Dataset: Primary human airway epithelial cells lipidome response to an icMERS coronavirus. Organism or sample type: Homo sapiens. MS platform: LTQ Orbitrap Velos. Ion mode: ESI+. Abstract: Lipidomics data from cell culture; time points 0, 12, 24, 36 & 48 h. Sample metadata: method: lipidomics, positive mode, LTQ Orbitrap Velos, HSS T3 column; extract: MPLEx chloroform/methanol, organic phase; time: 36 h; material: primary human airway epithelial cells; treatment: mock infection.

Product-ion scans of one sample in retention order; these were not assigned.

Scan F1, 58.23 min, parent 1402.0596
m/z|Rel. Int. [%]
313.670|4
363.349|13
364.254|46
486.186|3
535.610|8
585.579|7
675.763|5
676.655|47
708.568|3
725.676|7
726.601|100
727.393|3
898.932|16
948.823|17

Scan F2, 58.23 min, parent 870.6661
m/z|Rel. Int. [%]
104.107|2
167.029|2
184.073|100
248.112|2
307.262|16
308.005|5
309.278|23
334.662|2
591.536|3
685.611|4
687.615|6

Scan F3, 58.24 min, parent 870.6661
m/z|Rel. Int. [%]
184.045|17
286.079|2
307.243|20
309.256|17
309.888|4
324.291|2
364.292|2
464.361|13
465.476|4
466.516|2
491.453|2
520.490|2
548.656|3
563.607|5
597.533|3
676.635|9
683.656|6
684.762|8
685.705|100
686.728|3
687.829|3
810.685|20
811.641|26
812.633|31
826.707|3
834.882|3
852.622|27
853.927|3

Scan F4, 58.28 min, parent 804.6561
m/z|Rel. Int. [%]
184.119|32
454.498|3
505.335|3
522.577|3
533.542|3
591.464|6
605.633|29
606.724|4
617.705|3
618.802|5
619.665|100
620.609|3
624.634|4
640.615|3
663.788|90
664.873|3
668.801|3
676.848|3
681.561|3
728.525|3
744.823|12
745.638|21
746.639|13
758.735|3
761.674|19
763.588|3
786.795|40
787.678|8

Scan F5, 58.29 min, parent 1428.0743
m/z|Rel. Int. [%]
339.318|8
363.336|14
364.266|38
390.285|11
462.325|2
561.624|13
585.546|11
676.722|2
684.622|3
702.570|72
708.715|4
725.907|12
726.595|100
752.616|7
924.849|16
948.916|11
974.973|7

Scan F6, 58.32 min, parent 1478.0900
m/z|Rel. Int. [%]
363.375|15
364.330|18
390.254|30
391.263|2
486.495|5
585.653|10
604.568|2
611.674|9
708.699|2
724.405|2
726.556|72
732.749|3
734.738|6
746.859|3
752.605|100
753.372|3
775.735|3
776.682|5
974.932|35

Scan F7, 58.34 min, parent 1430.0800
m/z|Rel. Int. [%]
363.348|18
364.278|55
365.301|25
366.249|6
390.402|13
391.311|11
392.426|8
561.555|4
562.716|8
563.646|5
585.639|5
586.639|10
587.648|9
702.620|28
703.631|57
704.677|24
725.614|4
726.623|72
727.607|100
728.713|62
752.635|9
753.800|9
924.924|5
926.066|15
926.992|22
949.982|15
950.898|19
977.029|7

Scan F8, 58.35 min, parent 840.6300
m/z|Rel. Int. [%]
184.019|100
185.003|27
185.998|8
655.644|29
781.667|2
822.666|3

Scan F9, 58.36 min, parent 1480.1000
m/z|Rel. Int. [%]
363.423|15
364.252|23
365.219|13
389.439|7
390.272|48
391.339|16
586.666|11
612.706|9
613.671|7
702.565|10
720.773|14
726.714|34
727.623|65
728.664|45
734.728|17
735.666|5
746.750|18
747.714|7
752.646|52
753.658|100
754.703|56
760.813|9
778.755|32
951.045|5
975.066|15
975.887|26
976.901|31
1001.046|6

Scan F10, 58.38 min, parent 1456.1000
m/z|Rel. Int. [%]
339.340|5
340.390|3
363.347|11
364.254|26
365.284|11
390.236|48
391.259|22
392.277|6
561.639|4
562.654|10
611.663|9
612.670|11
613.658|7
702.571|31
703.663|41
704.652|25
734.752|4
735.728|4
736.776|4
752.624|65
753.630|100
754.645|77
950.916|4
951.946|12
952.967|15
974.958|4
976.125|16
976.983|13

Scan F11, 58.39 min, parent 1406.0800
m/z|Rel. Int. [%]
313.386|2
339.350|13
340.389|9
341.417|3
364.313|34
365.339|24
366.384|4
390.397|11
391.403|7
462.398|2
463.401|2
561.751|10
562.626|13
563.627|8
684.702|3
685.694|5
686.661|3
702.677|65
703.644|100
704.625|56
924.883|9
925.961|20
926.926|19
951.922|3
952.945|4
1265.251|3

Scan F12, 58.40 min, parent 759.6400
m/z|Rel. Int. [%]
184.017|100
617.632|2
618.634|41
741.655|18
